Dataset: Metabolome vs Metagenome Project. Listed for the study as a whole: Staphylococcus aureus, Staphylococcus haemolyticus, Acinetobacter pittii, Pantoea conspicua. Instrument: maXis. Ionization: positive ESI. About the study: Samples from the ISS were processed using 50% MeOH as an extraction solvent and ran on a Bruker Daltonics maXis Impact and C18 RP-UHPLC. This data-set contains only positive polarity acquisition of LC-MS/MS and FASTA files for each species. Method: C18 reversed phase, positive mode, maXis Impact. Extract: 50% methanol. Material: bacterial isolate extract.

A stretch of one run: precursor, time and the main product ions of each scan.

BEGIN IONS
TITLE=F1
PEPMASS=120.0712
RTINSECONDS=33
64.0906 5
77.0309 11
78.0354 15
89.0278 5
91.0461 33
92.0470 10
93.0476 3
93.0608 4
94.0701 5
100.0678 3
102.0375 28
102.9759 4
103.0439 100
104.0455 25
106.0322 4
110.0571 4
117.0512 3
117.0681 3
118.0553 9
118.0737 33
120.0688 19
END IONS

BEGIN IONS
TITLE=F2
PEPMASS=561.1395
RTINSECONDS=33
113.0101 4
125.0093 16
126.0434 5
148.0232 8
168.0500 2
190.0301 3
226.0480 9
244.0572 25
245.0602 3
250.0458 15
251.0476 2
253.0948 2
268.0550 6
286.0630 2
302.0710 2
340.0701 68
341.0728 10
342.0743 2
388.0858 3
460.0999 4
471.1152 5
472.1169 2
489.1244 22
490.1273 7
543.1287 5
561.1390 100
END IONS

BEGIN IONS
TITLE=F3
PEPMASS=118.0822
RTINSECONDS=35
49.9081 5
54.0713 4
69.9349 8
77.0350 9
80.9417 10
91.0493 56
93.0534 12
93.0668 5
102.0404 21
103.0497 57
118.0808 100
END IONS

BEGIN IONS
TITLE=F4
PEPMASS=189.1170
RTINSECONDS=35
82.0634 6
82.9772 5
83.9655 5
84.0778 100
85.0789 6
87.0626 4
94.0610 5
100.0750 5
103.0923 6
112.0697 10
120.0635 4
123.0886 5
124.0850 4
126.0858 10
127.0857 6
129.0955 8
130.0817 33
131.0844 7
138.0258 5
145.0086 5
147.0857 9
154.9992 5
158.0758 5
166.9214 5
168.9901 4
171.0274 5
173.1083 5
175.0176 7
END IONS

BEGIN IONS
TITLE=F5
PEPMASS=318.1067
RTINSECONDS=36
84.0772 33
86.0939 11
98.0543 12
102.0472 9
104.0667 10
108.0389 12
115.0830 8
116.0668 12
118.0817 55
126.0495 32
129.0969 100
130.0457 11
130.1010 11
133.0274 9
138.0486 18
143.1125 9
144.1216 11
146.0638 10
147.0529 9
150.0526 11
153.0985 13
168.0921 9
171.1021 15
173.1218 12
182.0669 9
189.1172 9
215.1323 16
258.0793 9
END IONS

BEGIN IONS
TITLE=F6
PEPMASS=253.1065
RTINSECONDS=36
98.0550 20
110.0663 81
111.0681 20
118.0825 20
120.0744 19
125.0643 24
136.0567 48
137.1011 18
143.0000 14
149.1002 18
166.0544 14
166.0609 13
167.1116 48
170.9858 23
175.1202 18
177.0923 15
178.0577 17
178.1265 26
179.1267 20
181.0903 20
184.1030 15
194.1178 19
195.1049 100
206.0584 16
206.1204 18
209.1020 15
223.1412 15
237.1162 20
END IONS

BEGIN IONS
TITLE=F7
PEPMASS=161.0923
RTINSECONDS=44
46.0550 5
81.0486 6
91.0524 6
93.0445 5
94.0627 4
98.0212 6
98.9823 4
106.0682 6
109.0506 4
113.0696 5
115.0890 4
118.0400 5
118.0617 4
120.0557 100
120.0801 10
121.0373 5
121.0585 8
131.0724 5
133.0163 5
135.0601 5
136.0136 4
136.0510 10
138.9974 5
139.0818 4
143.0721 4
144.0564 5
146.9959 5
157.0140 4
END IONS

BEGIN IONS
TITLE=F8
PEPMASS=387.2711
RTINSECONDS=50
98.0588 3
115.0877 2
118.0861 73
119.0884 6
120.0831 3
129.1029 3
130.0487 2
140.0674 5
141.0717 3
141.1006 3
148.0616 5
155.0828 3
157.1331 3
169.0961 3
182.1678 2
183.1492 14
187.1071 4
188.0732 2
205.0814 4
211.1129 3
211.1443 75
212.1472 9
228.1724 3
253.1667 15
254.1675 3
270.1929 100
271.1938 13
272.1953 3
END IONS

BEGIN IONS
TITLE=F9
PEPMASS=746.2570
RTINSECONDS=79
126.0546 21
147.0593 29
149.0749 32
162.0747 15
181.0468 12
250.0678 36
277.1209 12
278.0620 25
293.1000 17
302.1352 32
304.0799 25
321.1051 39
375.1187 12
386.1280 11
404.1431 44
411.1341 17
416.1339 11
446.1504 17
447.1520 11
451.1675 30
482.1744 100
483.1745 29
484.1730 15
594.2224 20
612.2325 19
616.1965 28
617.1995 11
746.2559 11
END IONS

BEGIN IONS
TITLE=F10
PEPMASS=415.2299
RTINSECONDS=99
111.0579 11
125.0692 12
129.1007 18
130.0627 12
140.0676 16
141.0646 10
144.0821 21
159.0906 21
160.0946 10
168.0676 11
169.1329 10
170.0638 14
171.1126 11
176.0678 9
178.0737 16
187.1039 10
189.0851 10
217.0959 15
219.0730 17
219.1107 100
237.1212 13
253.0880 17
284.0997 10
284.1352 12
286.1455 12
302.1083 12
303.0987 12
315.0652 12
END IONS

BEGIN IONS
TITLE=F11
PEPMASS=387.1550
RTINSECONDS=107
98.9872 17
129.1004 11
157.0612 9
157.1346 12
166.0936 10
167.0528 10
169.0670 19
183.0748 8
185.0613 21
185.1014 8
187.0734 8
195.1122 13
203.0698 32
211.1455 14
213.0571 41
221.0819 27
231.0651 100
232.0658 8
240.0689 31
240.1387 13
247.1075 10
249.0746 81
250.0791 10
267.0878 12
271.1807 8
344.1458 8
360.2006 8
363.1787 9
END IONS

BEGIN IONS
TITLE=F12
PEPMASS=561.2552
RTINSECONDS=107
110.0695 5
129.1029 6
132.1003 6
169.0643 5
175.1047 5
185.0608 6
203.0689 7
213.0552 44
214.0607 8
221.0803 6
223.0918 4
231.0656 60
232.0674 7
240.0692 11
249.0759 100
250.0770 14
267.0869 10
309.1079 10
316.1558 6
344.1485 30
362.1589 33
363.1613 7
370.1245 5
387.1556 52
388.1468 14
389.1544 4
405.1644 42
406.1682 8
END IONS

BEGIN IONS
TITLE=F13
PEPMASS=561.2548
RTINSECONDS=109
110.0698 5
129.1014 5
132.1004 7
171.0754 5
185.0598 7
187.0735 4
203.0688 8
205.0866 5
213.0554 43
214.0546 4
221.0815 6
231.0651 71
232.0713 7
240.0706 28
249.0755 100
250.0780 16
267.0864 13
298.1418 5
300.1069 6
309.1081 8
316.1529 8
344.1486 36
362.1577 36
363.1629 7
387.1550 55
388.1469 15
405.1648 42
406.1646 12
END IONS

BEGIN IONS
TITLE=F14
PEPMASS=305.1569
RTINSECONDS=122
84.0812 27
98.0960 18
102.0734 10
110.0695 25
118.0638 12
120.0815 13
127.0853 24
130.0832 11
136.0715 13
145.0213 11
145.9911 10
147.1128 12
155.0822 19
156.0798 10
157.0794 11
159.0105 13
172.0795 10
181.0961 11
183.1488 15
187.9840 13
207.0546 12
214.0956 14
215.0378 12
216.0973 10
257.0842 10
258.0733 12
286.0632 14
305.1566 100
END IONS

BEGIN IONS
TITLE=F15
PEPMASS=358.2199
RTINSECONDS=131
84.0432 19
84.0818 22
110.0646 13
120.0832 13
129.1021 100
146.0599 17
155.0828 14
169.0794 12
175.1183 15
188.0736 14
203.0989 14
208.1099 13
209.0401 12
209.0880 13
209.1101 13
213.0979 13
215.1341 13
221.1411 12
222.1252 12
225.1359 16
227.0841 15
228.1638 13
229.1580 14
231.0903 14
240.1352 52
329.0931 12
335.2154 13
353.2172 18
END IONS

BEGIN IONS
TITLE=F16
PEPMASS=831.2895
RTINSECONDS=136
120.0435 16
121.0463 3
126.0546 3
129.1028 3
138.0545 6
168.0664 5
178.0726 100
179.0730 5
228.0936 3
241.0874 6
259.0942 4
295.0938 17
296.0945 6
297.1084 25
298.1126 6
318.1197 4
343.1139 9
388.1305 3
472.1548 6
517.1743 11
518.1815 5
519.1805 3
521.1885 3
636.2113 4
637.2188 3
654.2249 14
655.2278 6
765.3776 3
END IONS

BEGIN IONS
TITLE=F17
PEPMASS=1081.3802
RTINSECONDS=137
168.0640 3
178.0735 5
186.0709 5
228.0866 4
244.0806 5
318.1142 10
322.1442 5
336.1390 3
340.1099 3
521.1909 8
543.1786 20
544.1844 5
561.1872 10
562.1914 4
568.2513 4
668.2227 4
764.2643 5
765.2791 4
770.2543 6
860.2911 8
861.2949 7
936.2901 4
938.2533 3
1009.3508 5
1030.4626 3
1079.5056 4
1079.5255 4
1081.3789 100
END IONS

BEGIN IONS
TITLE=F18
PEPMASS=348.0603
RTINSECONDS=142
84.0407 14
84.0764 8
86.0943 14
99.0496 11
102.0512 8
110.0675 8
120.0395 23
120.0750 12
127.0825 9
129.0994 11
136.0570 100
141.0973 8
145.0579 8
148.0483 9
149.0650 14
156.0751 11
166.0812 11
176.0531 9
178.0665 35
181.0979 10
185.0542 8
188.0613 8
215.0975 7
245.0715 9
283.0892 9
295.0819 15
297.1149 7
328.2026 7
END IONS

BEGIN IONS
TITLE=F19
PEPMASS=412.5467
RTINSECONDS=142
84.0419 17
102.0523 16
110.0693 14
120.0413 43
120.0751 12
127.0847 9
129.0987 18
130.0461 12
136.0584 54
149.0542 12
150.0705 10
156.0724 9
159.0700 9
168.0603 22
171.0708 10
176.0524 20
178.0675 100
183.1406 8
195.0704 12
196.0564 13
197.1243 9
214.0654 11
259.0848 11
277.0969 8
295.0838 43
296.0877 12
317.0446 10
378.9969 16
END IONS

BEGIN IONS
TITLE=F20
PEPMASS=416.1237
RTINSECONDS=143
84.0387 4
102.0482 4
110.0645 3
120.0369 35
121.0403 5
122.0531 3
129.0951 3
130.0416 14
136.0450 4
148.0518 5
149.0503 8
150.0458 2
150.0687 5
161.0365 6
168.0557 12
169.1238 3
176.0455 4
178.0624 100
179.0639 9
195.0643 3
196.0496 3
214.0583 5
241.0671 5
259.0758 4
275.1353 3
295.0756 9
297.0915 8
END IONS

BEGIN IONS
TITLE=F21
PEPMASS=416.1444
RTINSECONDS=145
84.0430 4
102.0532 6
110.0690 2
120.0429 43
121.0456 4
130.0483 11
136.0509 3
148.0580 5
149.0571 7
150.0544 3
150.0761 4
161.0441 6
168.0636 10
169.1322 3
171.1110 3
176.0549 4
178.0710 100
179.0722 9
195.0746 3
196.0585 3
199.1044 3
213.0839 2
214.0695 4
241.0793 5
295.0900 6
297.1054 8
END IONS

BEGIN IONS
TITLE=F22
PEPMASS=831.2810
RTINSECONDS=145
120.0425 17
178.0707 100
179.0727 9
241.0788 4
259.0898 3
295.0900 10
296.0952 2
297.1063 31
298.1093 5
343.1088 7
388.1329 4
406.1396 2
472.1512 4
517.1714 9
636.2029 4
654.2170 17
655.2192 5
831.2770 3
END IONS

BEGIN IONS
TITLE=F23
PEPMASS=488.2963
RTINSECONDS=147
84.0787 11
86.0947 21
127.0819 15
129.0986 37
130.0828 30
136.0721 9
141.0964 12
147.1101 50
148.1124 9
155.0776 17
171.0720 23
178.0682 10
197.1238 9
199.1775 9
201.1191 100
202.1210 10
215.1341 11
224.0956 8
226.1160 11
229.1138 57
230.1143 9
242.1791 10
260.1903 41
282.1410 8
301.1123 9
373.2745 14
471.2735 11
488.2979 65
END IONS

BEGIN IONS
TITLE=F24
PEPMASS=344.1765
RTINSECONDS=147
84.0795 51
86.0935 64
102.0506 19
110.0671 38
115.0812 21
116.0683 55
120.0778 29
127.0832 22
129.0996 60
133.0599 19
136.0712 22
143.1139 53
147.1110 24
155.0761 31
155.1138 34
156.0988 34
166.0927 20
169.1281 19
181.1299 26
185.0883 19
197.1006 32
201.1191 100
203.0991 33
231.0882 19
253.1608 22
255.1273 19
312.1482 21
329.1505 20
END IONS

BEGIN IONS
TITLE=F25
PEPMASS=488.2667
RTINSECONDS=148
86.0891 31
102.0470 16
115.0775 14
127.0747 17
129.0907 62
130.0746 46
136.0635 18
143.0694 18
147.0643 10
147.1014 49
155.0681 23
159.1020 15
169.0877 11
169.1178 11
171.0620 16
175.1040 15
187.0909 15
195.0972 12
201.1072 100
202.1140 15
212.1246 13
215.1187 13
229.0995 42
244.1126 13
260.1745 36
268.1042 12
299.0980 11
488.2664 34
END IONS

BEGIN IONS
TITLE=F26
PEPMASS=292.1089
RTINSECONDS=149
84.0757 13
91.0447 12
103.0446 15
110.0613 16
115.0768 23
120.0387 11
120.0702 100
121.0698 15
129.0900 13
130.0191 12
136.0772 11
139.9891 15
144.0667 22
145.0399 14
147.1008 12
148.0386 30
150.0461 12
156.0597 13
171.0849 13
176.0227 15
176.0444 13
177.0526 14
178.0441 14
182.0850 13
191.0719 11
196.0896 11
212.0543 12
225.0338 11
END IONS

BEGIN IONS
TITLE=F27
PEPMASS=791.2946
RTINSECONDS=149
84.0740 50
116.0582 35
126.0441 88
129.0925 96
138.0456 91
155.0702 42
168.0505 100
171.0639 36
185.0784 44
186.0589 32
200.0832 38
204.0726 39
212.1204 31
228.0668 35
276.0826 31
300.1039 35
318.0892 64
400.1813 39
501.2231 33
527.1871 46
545.2145 41
614.2415 34
632.2551 53
633.2448 42
676.2425 46
747.3151 39
789.3138 43
791.2946 71
END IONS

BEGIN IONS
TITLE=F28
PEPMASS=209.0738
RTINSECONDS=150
91.0454 4
93.0629 4
102.0385 2
103.0444 44
104.0485 6
107.0408 3
118.0520 3
120.0702 100
121.0726 11
END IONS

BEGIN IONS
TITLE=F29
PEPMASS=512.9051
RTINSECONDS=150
84.0729 26
86.0521 21
115.0766 32
126.0433 26
127.0753 27
129.0904 100
138.0437 22
141.0893 21
143.0680 68
147.0621 18
155.0678 32
158.0768 34
167.0678 19
169.0811 31
169.1189 26
171.0608 20
186.0689 21
195.0947 19
197.1106 25
200.1199 25
212.0848 49
226.1353 30
268.1433 22
283.1138 42
297.1643 24
299.0995 30
384.1555 23
425.2509 19
END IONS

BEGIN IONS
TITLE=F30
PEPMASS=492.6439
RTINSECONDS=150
84.0350 4
102.0452 9
115.0745 4
120.0331 14
120.0694 7
127.0761 4
129.0900 8
130.0387 18
134.0480 9
148.0470 14
152.0583 18
154.0719 5
155.0674 4
165.0515 5
166.0581 26
168.0506 17
171.0613 8
180.0704 8
196.0438 6
214.0524 13
241.0605 8
259.0706 5
273.1232 6
277.0778 5
299.0985 100
300.1023 17
317.1062 12
428.1301 4
END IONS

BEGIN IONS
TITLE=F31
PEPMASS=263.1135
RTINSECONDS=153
84.0727 13
91.0482 14
93.0618 9
96.0749 8
99.0554 8
103.0450 25
104.0427 8
110.0629 12
112.0148 8
113.0269 8
116.0590 17
116.0757 8
120.0687 100
121.0718 15
122.0664 12
126.0271 9
141.0583 8
147.0200 8
156.0569 10
158.0804 11
160.0977 12
167.0513 8
170.0518 37
171.0553 10
172.0651 8
173.0097 8
181.1158 9
187.1071 12
END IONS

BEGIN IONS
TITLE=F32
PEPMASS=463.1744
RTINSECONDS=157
84.0681 24
102.0396 48
110.0552 56
115.0712 17
120.0624 29
127.0670 17
129.0839 100
130.0293 25
136.0554 36
138.0389 21
141.0805 16
143.0987 18
148.0400 42
152.0479 35
153.0569 41
155.0613 20
166.0386 26
166.0619 21
171.0522 22
178.1072 17
184.0156 29
189.0600 23
197.0704 16
201.0921 16
234.0887 18
251.1154 18
253.0561 29
263.0993 16
END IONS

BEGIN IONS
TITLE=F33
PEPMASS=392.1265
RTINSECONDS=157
84.0329 28
84.0706 13
86.0846 13
102.0386 17
110.0543 22
112.0704 11
115.0695 27
116.0545 23
120.0642 77
127.0676 12
129.0826 39
130.0692 16
136.0558 21
139.0664 14
141.0030 11
143.0950 12
155.0601 17
167.0618 13
169.1145 11
175.0917 15
177.0182 12
181.0343 11
181.0713 100
183.1257 11
199.0781 16
209.0623 46
240.1011 14
263.1000 46
END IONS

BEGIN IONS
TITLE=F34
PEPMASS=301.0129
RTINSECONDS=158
84.0629 14
86.0781 24
88.0219 30
91.0356 17
108.0203 15
110.0481 24
129.0769 25
140.9941 58
145.0311 24
156.0664 15
159.0006 78
166.0323 21
166.0609 14
169.0671 13
174.9730 27
177.0082 100
178.0652 17
183.0226 27
185.0352 19
192.9778 27
195.0154 79
197.9796 23
211.0426 43
235.0392 16
236.0407 14
239.0337 31
283.0495 26
301.0110 79
END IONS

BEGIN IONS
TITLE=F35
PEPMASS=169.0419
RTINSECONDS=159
52.0400 2
92.0402 1
92.9271 1
95.8645 1
96.0436 1
104.0425 1
109.0539 2
115.0311 43
116.0336 5
117.0252 1
121.0546 2
122.0585 3
123.0573 1
128.0319 1
130.0377 2
134.0591 2
136.0708 1
137.0789 4
140.0190 3
141.0280 4
142.0358 10
143.0363 2
149.0734 2
154.1265 2
158.9736 1
167.0240 1
169.0420 100
END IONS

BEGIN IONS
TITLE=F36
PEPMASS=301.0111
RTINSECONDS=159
84.0629 23
88.0192 22
103.0327 24
110.0482 24
112.0525 20
129.0739 35
130.0215 22
140.9927 97
145.9984 19
159.0029 57
177.0056 100
185.0372 29
192.9707 27
193.0359 22
195.0138 43
197.9861 16
198.0112 17
201.0832 17
209.0856 24
211.0424 47
223.0466 19
237.0553 47
239.0310 21
240.0905 22
266.0444 28
283.0491 51
284.0465 17
301.0100 90
END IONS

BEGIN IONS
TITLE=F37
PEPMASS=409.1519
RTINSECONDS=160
84.0265 13
84.0641 26
86.0781 21
102.0341 20
110.0477 14
120.0556 16
128.0798 15
129.0748 100
140.0416 21
158.9786 13
168.0292 19
173.0928 19
176.9850 13
183.0753 16
185.0551 14
185.1264 15
197.0883 11
203.0605 70
213.0406 13
215.0945 34
228.1234 13
231.0494 88
232.0509 12
243.0853 20
259.0747 18
276.0977 56
344.1088 13
375.1479 14
END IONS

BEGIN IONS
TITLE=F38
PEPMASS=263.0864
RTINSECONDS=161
86.0431 10
91.0360 20
103.0322 16
107.0276 29
108.0322 9
110.0487 16
113.0092 10
119.0261 14
120.0566 100
121.0596 12
126.0143 8
129.0770 8
130.0419 9
133.0432 8
134.0323 16
135.0386 9
136.0481 39
137.0511 8
145.0320 8
164.0385 9
166.0530 11
167.0502 11
170.0338 30
176.9899 7
190.0835 16
192.9565 14
194.9978 7
209.0950 7
END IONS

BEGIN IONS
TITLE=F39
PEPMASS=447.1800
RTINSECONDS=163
84.0688 19
86.0465 28
86.0836 75
102.0394 21
104.0364 18
110.0549 27
115.0709 41
120.0632 54
127.0684 25
129.0487 23
129.0834 71
136.0552 52
141.0805 19
143.0603 36
143.0984 28
155.0577 33
155.0944 22
157.1112 36
159.0675 23
171.0511 32
187.0434 26
189.0601 48
190.0628 19
201.0944 100
217.0513 28
229.0862 23
261.1110 25
268.0963 19
END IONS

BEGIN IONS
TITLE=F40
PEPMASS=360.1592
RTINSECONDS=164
86.0879 4
98.0501 5
102.0459 3
110.0617 6
116.0598 9
120.0698 12
126.0425 4
129.0895 6
167.1019 3
195.0952 3
197.1117 2
201.1056 6
213.1049 3
215.1175 3
217.1140 16
218.1148 4
243.1083 2
247.1059 2
263.1148 100
264.1178 10
360.1577 11
END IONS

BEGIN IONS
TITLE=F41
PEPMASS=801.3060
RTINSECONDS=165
126.0434 14
127.0747 8
129.0903 13
138.0428 12
153.0874 8
168.0495 25
171.0604 7
181.0808 13
189.0701 8
228.0641 9
240.1114 8
244.1047 10
245.0729 53
318.0877 25
330.1580 8
340.0686 8
356.0959 8
358.1445 15
369.1792 18
433.1700 73
434.1725 21
441.1784 7
549.2175 11
613.2077 11
662.2894 8
726.2812 14
737.3159 21
801.3051 100
END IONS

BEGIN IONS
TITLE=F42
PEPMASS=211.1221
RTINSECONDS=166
86.0873 13
98.0482 25
109.0747 3
110.0475 3
112.0137 7
114.0788 15
123.0887 2
125.0578 5
126.0296 3
126.0628 6
127.0720 4
136.0878 2
137.0557 10
138.1125 28
139.1154 5
153.0497 22
154.0573 100
155.0601 12
155.1371 8
166.1057 3
167.0420 4
169.0576 2
183.1289 18
185.0504 3
193.1107 2
194.0963 3
195.0677 2
211.1209 40
END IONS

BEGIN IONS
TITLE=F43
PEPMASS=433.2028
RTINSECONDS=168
86.0842 17
101.0570 11
120.0627 5
127.0681 3
129.0831 5
142.1018 11
143.0971 6
159.0609 2
169.1097 3
171.0502 2
187.0776 3
187.1175 100
188.1202 15
197.0707 2
197.0999 4
199.1517 3
201.0935 3
215.1084 22
216.1126 2
219.1031 9
END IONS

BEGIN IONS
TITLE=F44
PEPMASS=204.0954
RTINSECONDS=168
84.0657 12
94.0271 14
111.0252 15
112.0954 22
115.9891 12
116.0447 11
119.0174 82
120.0226 11
126.0035 15
129.0428 12
134.0354 14
136.0416 100
137.0238 17
137.0445 21
142.0476 14
143.9612 14
146.0388 13
148.0418 21
148.0878 12
150.0975 13
152.0496 14
159.0704 12
161.0446 14
163.9993 11
164.0961 16
173.0404 12
177.0166 11
178.0151 12
END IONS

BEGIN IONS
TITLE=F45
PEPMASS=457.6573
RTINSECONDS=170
84.0683 59
86.0836 27
102.0389 25
110.0544 67
112.0701 29
116.0519 25
120.0617 42
129.0831 100
155.0576 45
156.0541 31
159.0540 33
167.0949 29
182.0247 36
189.0580 28
195.0823 47
207.9976 35
209.0609 26
212.1109 26
217.0857 99
227.0819 24
230.1186 25
231.0634 25
283.0799 29
297.1160 29
420.1230 31
428.1442 24
438.1320 33
456.1429 59
END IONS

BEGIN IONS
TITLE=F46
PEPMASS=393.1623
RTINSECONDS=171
84.0344 4
84.0711 5
86.0853 17
110.0591 10
112.0746 5
114.0780 4
116.0573 6
120.0657 13
121.0687 4
129.0861 27
130.0916 7
136.0582 10
153.0826 6
155.0978 4
169.1162 6
171.0536 8
182.0601 8
183.1269 55
184.1335 6
209.0665 4
211.1182 8
226.1263 5
227.1271 4
244.1354 4
285.0512 4
295.1274 4
327.1322 4
393.1628 100
END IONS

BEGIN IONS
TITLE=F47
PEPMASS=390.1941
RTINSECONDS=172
84.0731 24
86.0873 21
110.0592 12
115.0728 9
120.0685 26
127.0735 10
129.0887 91
130.0389 17
130.0909 9
136.0610 15
141.0544 10
143.1002 9
145.0460 22
148.0439 12
156.0605 12
159.0749 18
173.0384 20
183.1290 100
185.1453 19
187.0891 16
211.1243 13
226.1299 62
227.1359 10
240.1102 9
259.1031 11
276.1272 28
297.1647 12
325.1884 33
END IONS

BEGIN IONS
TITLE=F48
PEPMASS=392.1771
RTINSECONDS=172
84.0719 22
86.0872 26
102.0433 8
110.0587 8
120.0683 9
127.0705 12
129.0887 100
130.0334 8
136.0595 22
145.0449 18
166.0703 11
169.0795 8
173.0371 15
183.1297 70
184.1324 14
185.1449 14
187.0875 8
211.1225 9
215.0817 13
226.1320 74
227.1328 11
256.1368 14
259.0976 12
272.0951 13
276.1261 10
295.1348 11
325.1858 17
326.1902 11
END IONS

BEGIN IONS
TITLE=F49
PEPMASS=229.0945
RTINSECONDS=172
84.0685 14
86.0897 52
98.0136 100
98.0485 11
99.0183 26
105.0591 43
106.0562 13
107.0506 11
111.0841 12
113.0686 13
120.9132 12
121.0647 25
122.0569 12
122.0723 11
124.0293 12
127.0348 20
130.0539 12
130.0870 12
133.0874 14
134.0108 12
136.0806 11
143.0977 12
152.1267 12
159.0768 11
181.0611 24
184.0660 14
203.0834 11
211.1187 12
END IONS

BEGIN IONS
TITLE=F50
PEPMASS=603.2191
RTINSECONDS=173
84.0700 24
86.0858 21
102.0437 26
115.0731 29
120.0674 46
127.0719 29
129.0888 77
130.0359 19
143.0659 23
143.1037 22
145.0810 18
147.0611 32
155.0653 47
169.1162 30
171.0571 100
183.1308 78
188.0874 18
189.0672 30
211.1227 45
213.0663 18
215.1187 17
226.0929 26
244.1048 23
260.1380 19
268.1064 18
294.1092 17
300.0882 19
357.1692 35
END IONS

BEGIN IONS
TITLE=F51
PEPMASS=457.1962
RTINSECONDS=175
84.0315 5
86.0452 4
86.0824 8
102.0388 7
116.0514 4
120.0625 5
129.0833 9
136.0561 7
169.1084 54
170.1130 6
181.0704 100
182.0730 13
183.1217 5
188.0411 8
189.0547 5
197.0989 23
199.0778 67
200.0804 4
201.0919 4
209.0613 83
210.0633 11
227.0686 25
231.1359 28
232.1361 5
262.1155 4
280.1237 19
326.1222 6
328.1738 13
END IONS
